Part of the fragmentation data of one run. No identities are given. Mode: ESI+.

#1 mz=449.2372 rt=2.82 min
187.0880=86; 217.1243=128; 255.2055=162; 279.0853=131; 281.1435=124; 295.0486=83; 299.1154=118; 309.1255=83; 316.8606=83; 327.9111=104; 331.9276=111; 337.3749=73; 344.8922=128; 349.9419=83; 349.9753=169; 356.0402=124; 367.2145=121; 377.2208=232; 386.9667=76; 389.1782=118; 411.1144=80; 449.2381=999

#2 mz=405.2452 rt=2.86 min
107.9397=117; 132.1040=114; 133.0838=136; 136.0036=126; 157.1264=146; 192.0456=191; 206.0948=120; 207.1312=71; 213.1567=81; 221.0484=140; 227.0883=88; 231.1167=305; 238.0970=71; 240.1522=107; 259.0984=88; 300.9080=104; 305.0533=71; 339.1790=104; 356.0884=178; 386.1425=65; 398.8178=52; 405.2478=999

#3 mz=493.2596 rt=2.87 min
184.1135=38; 213.0703=54; 220.0806=41; 247.0877=61; 253.1036=51; 289.0790=53; 315.2429=51; 318.0107=43; 329.1602=38; 332.1655=58; 332.9926=36; 337.1783=44; 361.2595=63; 407.7558=43; 411.1498=44; 428.8864=40; 434.8638=38; 435.2675=67; 452.1524=84; 457.1298=48; 491.3193=41; 493.2616=999

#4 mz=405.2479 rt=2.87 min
80.0514=35; 135.0114=29; 175.1111=38; 227.0147=42; 231.1196=86; 232.1130=34; 251.0331=26; 278.9289=50; 292.0292=39; 294.0965=58; 338.9933=47; 339.0408=67; 343.9561=26; 344.8466=39; 345.0857=53; 367.0701=42; 402.9174=53; 403.2276=102; 405.2454=999

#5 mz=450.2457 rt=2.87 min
99.0443=61; 133.0857=87; 139.0757=121; 141.0153=127; 188.9200=69; 218.9101=97; 255.2095=119; 273.1050=148; 274.1429=158; 279.9815=87; 284.1290=63; 291.0359=90; 318.9201=53; 319.9087=69; 321.0269=71; 354.7498=87; 372.9774=82; 373.0697=47; 374.9062=66; 387.9874=74; 450.2460=999

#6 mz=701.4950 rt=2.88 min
132.9898=63; 159.1137=61; 291.0896=49; 350.9007=56; 351.0007=51; 441.1456=63; 485.1092=49; 503.8771=51; 505.2366=42; 527.1938=63; 542.9838=68; 547.9722=58; 575.1005=82; 590.0333=46; 644.0159=999; 645.0096=145; 657.3772=81; 664.9370=86; 667.6386=54; 701.4884=701

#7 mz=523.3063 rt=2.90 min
83.0191=87; 163.0840=131; 177.0330=82; 220.0321=115; 265.1930=115; 285.1109=93; 314.8897=101; 329.2064=85; 331.2240=112; 348.9281=104; 349.2278=96; 351.2422=115; 362.9287=93; 375.0182=76; 416.4745=79; 457.4248=93; 470.0823=82; 493.3787=106; 497.1437=104; 521.2004=85; 521.2973=218; 523.3110=999

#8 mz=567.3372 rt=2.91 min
203.1056=63; 218.1274=28; 289.0554=24; 296.8723=37; 296.9726=24; 299.1430=30; 304.9920=25; 364.8309=27; 370.2083=23; 375.0135=31; 389.2453=37; 393.1497=46; 397.0112=45; 407.1724=38; 435.3027=39; 444.7986=31; 492.7625=23; 494.9514=20; 504.0077=42; 553.1608=21; 565.2983=107; 567.3375=999

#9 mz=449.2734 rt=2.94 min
179.1292=33; 239.1489=22; 256.9006=33; 258.9994=32; 273.1531=21; 315.1941=22; 317.8873=20; 333.0910=38; 335.6778=17; 348.8770=30; 359.2435=33; 364.3613=54; 364.9191=27; 408.8758=26; 413.2055=28; 414.1586=38; 420.9601=30; 425.0347=26; 429.0507=26; 447.2586=115; 449.2732=999

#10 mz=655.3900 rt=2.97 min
181.1246=39; 190.1252=72; 214.1278=37; 240.1414=56; 248.8049=46; 255.0483=72; 284.9951=39; 378.8348=37; 445.1961=37; 459.1302=46; 502.7680=76; 509.2541=58; 540.1495=42; 545.8262=39; 596.2750=46; 604.2328=44; 610.0053=74; 611.0578=53; 617.1239=49; 622.0258=144; 653.4116=39; 655.3874=999

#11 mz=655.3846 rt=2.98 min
245.1010=112; 273.1375=86; 287.0646=75; 320.0890=57; 372.1112=75; 384.8864=60; 441.0622=88; 444.3398=57; 462.2502=91; 471.3186=78; 479.0049=62; 494.0821=62; 498.2071=60; 503.0671=67; 553.0395=91; 573.1015=117; 594.9899=78; 611.4499=60; 622.1754=65; 652.0859=62; 653.3279=78; 655.3832=999

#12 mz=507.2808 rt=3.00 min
204.8820=63; 217.0282=49; 230.9492=52; 276.9560=58; 313.2216=39; 331.0883=54; 331.2375=39; 333.2372=52; 351.0290=54; 357.0195=80; 387.2646=41; 390.9818=42; 398.9077=52; 425.1939=39; 445.3647=57; 447.9143=62; 452.9087=57; 484.9381=101; 485.0238=63; 505.1917=55; 505.2790=89; 507.2784=999

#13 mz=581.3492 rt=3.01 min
80.9467=45; 95.0836=37; 136.0751=31; 183.1072=42; 217.0392=29; 219.0653=44; 233.1871=33; 241.1355=28; 267.1146=26; 274.0551=25; 289.1703=32; 293.1898=28; 298.1597=53; 329.9588=33; 367.0409=34; 459.7757=33; 475.9916=26; 484.4843=26; 485.2046=28; 513.1309=34; 555.2090=38; 581.3527=999

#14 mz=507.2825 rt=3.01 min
157.0440=64; 163.0774=62; 220.9989=76; 222.7504=45; 233.0742=90; 255.0362=66; 268.9443=72; 298.0156=57; 298.0589=47; 299.1689=57; 308.9181=51; 334.0571=88; 365.0207=47; 422.7945=72; 422.9429=55; 449.2682=113; 477.1527=45; 482.9907=94; 489.2618=62; 505.2580=62; 505.3406=55; 507.2766=999

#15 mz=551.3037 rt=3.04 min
220.8737=70; 310.2776=91; 362.2436=99; 362.9669=72; 366.0032=70; 367.0205=91; 373.9643=91; 374.9392=64; 377.8975=75; 392.9966=67; 412.9751=124; 427.0172=89; 429.9798=75; 444.1339=86; 464.8009=75; 493.2927=142; 503.5638=99; 519.0909=94; 526.0160=99; 549.2809=113; 549.3003=142; 551.3032=999

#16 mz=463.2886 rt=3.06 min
85.0226=45; 85.0848=81; 176.0695=61; 203.0720=359; 217.1298=40; 224.1226=59; 234.0688=59; 277.9519=51; 288.1145=49; 288.1609=676; 289.1226=46; 289.1602=131; 299.0465=56; 317.1231=40; 339.1975=41; 361.9480=41; 373.1258=49; 389.1042=49; 404.1408=43; 412.2966=45; 448.9500=40; 463.2899=999

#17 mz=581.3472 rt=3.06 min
240.9616=43; 324.9417=64; 325.0054=38; 326.1359=46; 332.9542=42; 337.9907=34; 356.1843=46; 386.1974=34; 389.9739=34; 408.1678=64; 414.0688=51; 432.8762=48; 458.1602=61; 474.4923=33; 483.1808=35; 492.0331=38; 515.2499=69; 533.2250=63; 541.2410=34; 579.2927=59; 579.3455=133; 581.3511=999

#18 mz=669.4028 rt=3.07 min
133.0878=42; 224.0493=45; 329.0174=34; 337.9135=35; 372.4275=50; 443.3260=35; 444.0123=42; 468.8958=40; 477.2260=35; 507.0757=46; 509.3028=50; 540.0120=34; 550.7791=34; 554.9383=45; 564.5550=50; 571.2385=45; 606.6639=45; 622.0239=76; 625.2692=36; 642.8234=40; 667.3522=66; 669.4068=999

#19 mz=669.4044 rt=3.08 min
90.9762=21; 311.0814=33; 392.9395=27; 404.9403=20; 413.0858=21; 447.1965=30; 471.8632=20; 480.9088=22; 486.2582=20; 493.3265=24; 509.2305=28; 521.9892=24; 531.9354=22; 538.7597=22; 568.3023=28; 580.9254=24; 610.2034=29; 619.3494=24; 622.0288=82; 642.0165=24; 667.3868=75; 669.4039=999

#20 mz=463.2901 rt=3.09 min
87.0406=56; 99.0782=55; 101.0227=37; 144.0770=95; 172.1196=67; 203.0685=83; 232.1314=55; 253.1933=95; 272.9427=55; 281.1465=47; 285.0763=58; 288.1265=56; 288.1619=236; 289.1564=47; 295.0067=56; 335.0041=39; 338.9866=55; 362.9336=47; 392.1311=50; 399.0474=44; 447.2586=103; 463.2869=999

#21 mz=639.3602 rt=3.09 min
172.1003=65; 261.1624=99; 276.9295=110; 314.9276=69; 315.1785=71; 356.1041=71; 391.9514=58; 395.2683=58; 415.7708=71; 417.0694=65; 449.0133=71; 464.2234=106; 470.2306=82; 475.2465=56; 518.9944=80; 535.8657=106; 539.7506=60; 549.0281=56; 582.0134=63; 637.3054=71; 637.3905=76; 639.3569=999

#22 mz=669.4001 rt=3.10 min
190.0870=61; 296.0190=31; 324.0129=46; 434.2189=46; 480.8893=43; 481.1193=35; 508.1221=33; 517.1689=35; 521.0452=53; 550.8485=25; 555.0184=45; 575.9416=45; 600.8154=38; 604.0820=33; 608.3716=29; 610.1709=24; 622.0374=46; 624.1500=37; 627.2581=23; 645.8968=28; 667.4064=46; 669.4033=999

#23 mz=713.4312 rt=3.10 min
90.0909=72; 133.0838=86; 234.0563=130; 270.9873=62; 281.1101=62; 283.9328=99; 401.0547=67; 432.8224=67; 450.0157=74; 499.2497=62; 518.8579=72; 549.8921=69; 573.1061=83; 575.1096=60; 608.1157=72; 615.5346=81; 625.1987=65; 654.8317=62; 707.8682=67; 711.3992=97; 711.9189=72; 713.4277=999

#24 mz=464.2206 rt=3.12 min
83.0221=54; 133.0845=91; 134.0977=39; 177.1228=55; 180.1013=64; 203.0710=95; 242.8962=60; 253.1327=41; 271.1462=44; 282.1146=54; 287.1118=55; 288.1586=186; 297.0770=42; 297.1230=278; 298.1335=91; 302.1496=42; 330.1607=59; 345.9562=60; 357.1551=47; 387.1945=70; 393.1406=42; 464.2195=999

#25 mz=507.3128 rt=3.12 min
129.1025=47; 135.0026=42; 261.0841=32; 261.2315=32; 282.2861=48; 294.2863=31; 302.0013=42; 329.1685=33; 330.2408=45; 335.2071=40; 352.7169=39; 361.0512=39; 367.0685=45; 392.0233=40; 406.1672=50; 407.0381=36; 417.0966=81; 424.0246=51; 490.2043=32; 505.2331=76; 505.2997=72; 507.3165=999

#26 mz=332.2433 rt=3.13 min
85.0265=243; 86.0281=138; 108.0136=96; 144.1060=99; 153.1064=115; 166.9604=86; 167.0374=106; 173.0398=96; 173.0925=99; 218.9305=93; 218.9709=67; 223.1133=86; 231.1009=61; 237.1698=64; 263.0619=77; 273.2174=93; 289.9151=70; 299.1203=135; 307.2050=102; 317.1240=86; 330.1028=115; 332.2466=999

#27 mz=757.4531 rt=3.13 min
136.0499=87; 167.1165=87; 177.1131=90; 320.8689=98; 338.8352=90; 342.8775=106; 401.1585=103; 449.1045=93; 455.1493=98; 477.1592=101; 555.2647=117; 563.3553=95; 564.3455=114; 612.4563=98; 634.8425=90; 638.6218=87; 644.0046=270; 698.9908=125; 736.7625=95; 754.2717=95; 755.6241=117; 757.4601=999

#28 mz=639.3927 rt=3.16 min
229.1623=31; 265.9746=36; 288.9413=19; 292.9101=27; 405.2212=21; 425.0518=23; 449.1304=25; 453.0260=29; 463.0004=30; 481.2461=24; 485.0400=25; 494.0376=30; 497.2398=19; 544.0735=55; 548.8778=27; 575.4101=30; 579.1583=35; 592.8644=28; 594.2236=22; 597.3300=27; 620.7089=21; 639.3927=999

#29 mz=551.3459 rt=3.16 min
138.0488=54; 193.9198=49; 220.1266=47; 299.1454=61; 314.9870=37; 361.0234=44; 375.1755=103; 379.2275=66; 387.1404=54; 388.9995=40; 464.9591=38; 467.0312=40; 468.5226=37; 491.1525=40; 498.9374=46; 518.0311=43; 537.7635=43; 548.0093=84; 549.1882=49; 549.2471=97; 549.3115=152; 551.3396=999

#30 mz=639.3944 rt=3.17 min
80.9465=22; 293.9361=14; 332.9445=11; 400.1517=10; 430.3065=11; 431.2892=10; 441.8676=17; 448.3024=11; 460.2082=10; 462.3312=13; 465.0454=12; 473.3022=11; 478.8507=11; 490.0728=12; 557.4293=11; 581.1145=10; 586.4156=10; 604.9414=10; 624.9470=20; 637.2622=12; 637.3595=35; 639.3960=999

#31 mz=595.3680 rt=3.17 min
177.1262=33; 188.8899=41; 188.9753=31; 204.1346=25; 212.1687=27; 241.1277=40; 287.0363=26; 295.1045=32; 343.1550=33; 356.1581=30; 401.1586=32; 414.3015=26; 416.3051=34; 446.9736=26; 470.9257=27; 499.6736=56; 510.9846=32; 516.3071=29; 531.2143=26; 592.2723=27; 593.3527=100; 595.3681=999

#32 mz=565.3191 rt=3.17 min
224.9521=55; 226.9710=64; 348.9711=68; 349.9186=55; 386.2740=53; 388.2243=60; 389.2250=78; 390.1691=62; 400.9973=60; 409.1607=57; 411.1935=57; 429.1872=68; 433.2430=59; 457.0562=59; 471.9064=101; 480.7941=76; 493.1451=82; 507.3049=64; 549.0738=62; 559.2197=70; 562.2867=160; 565.3229=999

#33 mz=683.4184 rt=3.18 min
142.9472=26; 187.0338=31; 254.9583=28; 267.2029=33; 295.2479=26; 323.1384=43; 334.9066=26; 369.2484=29; 429.1655=67; 444.1804=28; 479.3062=31; 481.1664=31; 494.8908=33; 510.8840=31; 530.2234=36; 546.1773=28; 603.1407=32; 622.0425=35; 639.2024=33; 661.3227=31; 680.2059=31; 683.4158=999

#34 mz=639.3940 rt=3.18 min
235.1573=13; 245.1328=19; 267.9909=18; 282.8250=15; 298.9898=14; 304.2014=16; 361.1844=17; 395.2966=17; 446.1852=12; 449.3748=13; 461.3209=69; 474.7622=18; 478.9436=18; 500.9829=17; 520.1396=13; 528.3690=20; 544.3317=14; 556.1673=18; 607.2320=24; 637.3350=30; 637.8108=13; 639.3931=999

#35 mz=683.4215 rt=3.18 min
257.1582=21; 261.0695=19; 299.1380=45; 301.1417=20; 339.0680=19; 339.2665=19; 410.9505=32; 428.1582=22; 429.1716=62; 431.1838=19; 442.8398=20; 466.2680=18; 485.1014=27; 518.5401=24; 534.1160=19; 580.1832=23; 617.2095=23; 625.8622=20; 639.2587=26; 644.4404=22; 681.3199=20; 683.4182=999

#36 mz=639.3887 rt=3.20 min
199.0918=26; 281.0858=28; 319.1948=41; 331.1614=43; 348.0023=37; 375.0724=30; 396.9605=40; 419.4800=36; 425.9173=48; 430.0349=43; 461.3246=59; 470.0621=50; 494.8877=34; 517.9349=32; 536.0345=26; 543.1584=25; 554.9046=50; 599.2682=32; 600.0333=28; 618.1953=27; 637.3815=185; 639.3915=999

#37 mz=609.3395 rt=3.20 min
89.0563=148; 165.0921=105; 177.1107=61; 234.8972=63; 250.9153=79; 254.1421=108; 278.0387=123; 303.1791=144; 331.1119=70; 366.1747=67; 400.9558=58; 413.2934=92; 415.1902=56; 432.9384=79; 438.1248=72; 467.1928=79; 491.2715=67; 503.1653=79; 579.1849=58; 601.2522=83; 607.3124=85; 609.3464=999

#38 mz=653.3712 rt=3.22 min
226.9465=70; 232.9506=70; 273.1340=80; 274.9946=117; 308.1123=57; 490.8922=57; 491.1356=57; 510.7947=104; 513.4780=80; 568.0964=60; 572.0178=72; 582.3373=77; 583.0047=65; 587.0635=65; 593.1440=87; 595.3611=52; 602.9451=139; 606.3558=80; 630.2188=62; 651.3494=114; 651.3826=119; 653.3724=999

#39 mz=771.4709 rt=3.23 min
86.0564=29; 117.9415=28; 136.0697=34; 160.0951=28; 167.0951=30; 168.0895=27; 269.1234=26; 281.2191=28; 287.0610=27; 347.1819=34; 453.1645=27; 470.3144=26; 497.2661=27; 589.1713=26; 593.9327=33; 628.2875=31; 647.4596=50; 662.6655=27; 733.5382=37; 755.2098=50; 755.5638=31; 771.4747=999

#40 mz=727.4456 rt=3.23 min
233.0918=34; 234.0950=52; 285.1693=50; 287.7000=61; 320.1604=35; 334.8325=34; 352.1703=61; 393.8449=41; 444.4299=52; 452.8919=37; 458.0391=47; 465.2796=40; 475.2215=45; 549.2536=33; 605.1827=38; 609.9188=42; 676.8494=48; 705.0621=51; 706.3447=44; 724.0256=33; 725.4144=57; 727.4481=999

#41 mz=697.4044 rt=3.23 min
233.1403=95; 265.8958=45; 374.2428=78; 394.8954=50; 427.0581=47; 430.1682=57; 450.8793=40; 460.8115=83; 479.0033=95; 551.3434=64; 557.5145=69; 573.3360=55; 579.2927=55; 603.3563=59; 613.8918=62; 625.4045=119; 639.4049=85; 640.8003=69; 640.9326=59; 661.9498=93; 669.3724=64; 697.3964=999

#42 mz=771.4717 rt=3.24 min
102.0562=58; 132.0793=36; 134.0113=35; 135.0040=49; 159.0957=33; 171.1243=40; 203.0486=33; 220.1515=40; 308.1644=33; 323.1088=36; 374.2076=33; 420.2040=36; 486.1671=35; 500.3618=35; 588.2957=42; 649.3257=31; 675.0676=31; 689.8489=35; 736.5797=45; 769.3228=33; 769.4705=31; 771.4736=999

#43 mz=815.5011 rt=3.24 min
159.0905=109; 168.1015=75; 254.1149=100; 268.1696=78; 293.2054=78; 300.1733=100; 352.2859=84; 454.9792=145; 471.2350=120; 647.6600=95; 648.2980=103; 682.9031=103; 695.1915=78; 706.4473=78; 729.0613=100; 748.6978=78; 752.7882=89; 760.3826=123; 794.1959=81; 802.3216=128; 812.0140=89; 815.4956=999

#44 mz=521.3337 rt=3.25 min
137.0092=53; 138.0597=28; 159.0186=32; 197.0780=50; 273.9198=38; 297.1446=32; 318.8316=44; 324.1093=28; 324.9831=36; 338.9985=35; 345.2564=44; 347.2838=41; 355.2414=54; 361.3028=51; 385.9567=31; 438.7640=29; 464.3045=32; 465.2789=37; 467.3130=21; 486.1169=41; 519.3015=29; 521.3293=999

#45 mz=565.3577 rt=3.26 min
121.1005=22; 193.1202=28; 251.7147=17; 331.1560=24; 335.2303=19; 348.0338=15; 352.2587=17; 355.2629=25; 373.2827=33; 389.1918=15; 391.1504=15; 415.2726=22; 440.1909=18; 447.1290=23; 478.9810=14; 507.8831=16; 514.9347=16; 531.0723=15; 559.6350=20; 563.1671=18; 563.2469=34; 565.3553=999

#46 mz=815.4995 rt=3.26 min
120.0777=68; 149.0137=70; 155.0790=68; 237.1455=98; 241.0917=68; 275.1432=102; 296.1988=85; 437.8981=77; 461.0797=66; 465.0289=68; 475.1744=77; 522.8481=64; 530.2944=70; 559.1309=72; 597.5731=113; 641.0187=77; 690.6373=81; 729.7121=79; 733.0457=66; 736.5732=157; 741.0661=68; 815.5005=999

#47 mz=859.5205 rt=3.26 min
80.9453=113; 120.9919=93; 143.1177=113; 161.0597=103; 185.0913=96; 444.2469=111; 616.0756=164; 706.0489=121; 727.2874=179; 735.0383=103; 743.4360=98; 812.0504=103; 825.1521=143; 827.8530=91; 833.3432=159; 841.4117=106; 842.8929=169; 844.6589=113; 845.9891=98; 849.0244=106; 852.2457=98; 859.5169=999

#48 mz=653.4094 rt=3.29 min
83.8998=18; 194.9109=19; 238.1336=16; 252.1311=16; 327.9965=15; 346.9482=16; 346.9723=19; 357.1068=19; 372.0405=15; 380.1216=15; 387.0681=19; 395.2314=15; 396.0066=16; 478.3214=20; 489.8759=18; 494.8889=28; 543.1643=20; 543.8732=21; 555.0763=16; 595.3542=16; 629.4588=17; 653.4059=999

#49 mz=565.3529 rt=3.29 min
83.0228=52; 127.0399=61; 196.0844=73; 275.0806=46; 348.9470=40; 360.9786=60; 369.0847=57; 373.0266=41; 389.2426=60; 390.1635=55; 423.8851=43; 427.9280=44; 449.3371=43; 476.9899=49; 506.2410=54; 521.1767=38; 522.2066=73; 535.2349=57; 545.2951=52; 562.2682=49; 563.3445=139; 565.3573=999

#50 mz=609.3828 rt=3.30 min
130.0465=30; 163.1373=33; 188.1051=45; 199.0541=32; 241.0690=35; 303.1754=28; 413.0344=41; 433.3228=28; 434.2020=30; 436.1483=32; 438.3180=40; 454.1408=34; 476.9689=32; 533.3234=32; 543.8629=32; 562.9535=40; 581.6035=54; 593.1934=44; 606.4605=31; 607.3176=162; 607.3654=75; 609.3802=999

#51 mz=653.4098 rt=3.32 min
187.1232=26; 216.8882=26; 254.1998=25; 335.0457=25; 390.8730=29; 394.8950=25; 395.1079=22; 414.1430=25; 419.9007=20; 453.0274=24; 478.1908=19; 504.5132=19; 507.1734=19; 536.9495=22; 581.2964=28; 581.3513=21; 594.8457=31; 623.0195=20; 623.3051=24; 651.3214=40; 651.3863=101; 653.4108=999

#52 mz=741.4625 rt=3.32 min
194.8853=17; 199.1314=30; 203.0317=17; 214.9971=17; 271.2050=30; 274.8251=24; 276.1487=16; 328.8717=17; 340.2108=18; 366.8188=22; 382.1399=16; 424.2252=26; 426.8447=18; 431.9578=16; 497.2447=23; 585.9106=19; 635.1075=20; 638.9583=18; 644.1130=39; 722.6298=22; 739.3411=20; 741.4615=999

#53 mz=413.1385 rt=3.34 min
142.9384=999; 160.9485=107; 201.1543=42; 411.2253=45; 413.1348=106

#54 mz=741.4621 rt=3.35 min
86.0595=51; 123.8739=24; 187.1046=32; 241.0289=68; 253.1937=39; 272.2258=38; 294.2029=29; 296.9583=32; 348.8579=23; 349.2038=24; 373.2365=41; 424.9625=29; 436.9065=27; 517.7072=32; 527.2705=25; 537.0853=32; 543.5988=32; 593.8547=28; 663.3126=30; 678.7786=24; 739.1140=30; 741.4577=999

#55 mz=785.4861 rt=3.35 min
160.9480=36; 245.9676=29; 271.2057=38; 288.9351=28; 323.1455=35; 334.2401=33; 401.2038=25; 402.1898=24; 404.8763=33; 414.2935=39; 432.3229=27; 433.0646=24; 469.2394=39; 477.9352=26; 538.9453=33; 596.1912=25; 622.0278=34; 682.6487=31; 763.5546=29; 782.5342=31; 783.4613=44; 785.4863=999

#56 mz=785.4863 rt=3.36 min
131.0481=46; 142.9377=35; 167.1637=34; 187.9091=67; 195.0776=47; 240.8919=33; 358.9041=35; 392.8881=51; 423.0525=40; 480.0016=44; 550.0761=38; 577.0040=52; 599.1574=34; 609.0481=35; 616.7700=50; 659.3386=38; 667.6285=44; 697.8509=35; 760.9598=45; 782.5250=47; 783.4736=140; 785.4887=999

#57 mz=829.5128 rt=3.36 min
159.0929=43; 215.1377=126; 249.1270=36; 314.2365=53; 343.2104=80; 373.9121=42; 390.9173=47; 428.3062=42; 464.0643=41; 468.8385=41; 512.9982=41; 537.0300=38; 538.2613=39; 606.3237=53; 647.5485=57; 717.9519=65; 739.2369=42; 749.7052=51; 769.3123=39; 826.3408=47; 827.5261=38; 829.5093=999

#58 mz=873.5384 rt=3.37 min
158.0836=90; 174.1142=110; 187.1398=102; 189.0894=67; 351.1032=70; 414.2923=77; 486.0739=87; 520.9470=75; 531.0598=82; 533.9308=102; 542.2473=72; 613.6661=77; 661.3132=87; 704.8373=75; 709.0838=72; 709.2138=70; 771.4200=140; 782.3751=72; 851.1910=70; 856.9380=70; 865.8187=97; 873.5417=999

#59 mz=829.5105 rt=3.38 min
120.0798=123; 215.1355=93; 318.8507=67; 343.2093=190; 365.0128=73; 415.4800=88; 427.2952=93; 467.1727=71; 471.2542=77; 544.5186=90; 602.9631=77; 629.8328=75; 638.8372=73; 739.1498=73; 741.0437=84; 767.4745=80; 788.6086=90; 788.8109=114; 802.4746=97; 825.3773=88; 827.5031=99; 829.5113=999

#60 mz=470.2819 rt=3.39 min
90.0654=57; 133.0867=94; 142.9349=73; 147.1004=55; 148.1088=96; 164.9198=174; 175.0992=78; 180.1060=73; 221.1456=99; 243.1649=82; 257.2249=50; 293.2130=76; 337.0843=80; 338.1040=60; 346.9648=69; 403.0706=48; 429.1377=62; 432.2923=60; 454.2343=96; 464.1216=60; 467.2818=66; 470.2795=999

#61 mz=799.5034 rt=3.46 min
91.9649=16; 95.0847=15; 201.1022=21; 229.1381=18; 343.8944=17; 380.1538=18; 427.0068=31; 459.3665=22; 472.2898=19; 483.2589=18; 495.2011=18; 501.1375=20; 557.2801=19; 562.2357=16; 562.7885=18; 577.3424=17; 644.3026=17; 697.1113=19; 752.3096=22; 777.1630=17; 796.5518=19; 799.5022=999

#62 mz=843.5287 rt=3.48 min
131.0673=48; 213.9709=36; 220.1059=44; 352.0241=31; 415.8949=36; 452.2010=39; 460.8207=31; 482.9839=37; 495.3320=39; 545.2683=59; 561.9707=55; 618.3620=34; 643.5865=39; 696.1385=34; 726.2041=34; 737.7919=37; 748.1641=40; 751.7719=38; 786.0521=53; 828.5425=61; 840.9434=34; 843.5362=999

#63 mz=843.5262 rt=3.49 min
159.0693=42; 213.0585=40; 293.1722=40; 301.1079=50; 336.2163=34; 342.1343=41; 479.9519=38; 492.0153=46; 503.9811=36; 518.9565=46; 531.1583=37; 546.2509=34; 631.0185=50; 640.0263=33; 662.8975=46; 729.5379=40; 749.2120=40; 766.9017=40; 783.8400=41; 784.9247=36; 839.5818=40; 843.5235=999

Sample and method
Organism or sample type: Homo sapiens
Instrument: maXis
Dataset: DrugMetabolism
Accession: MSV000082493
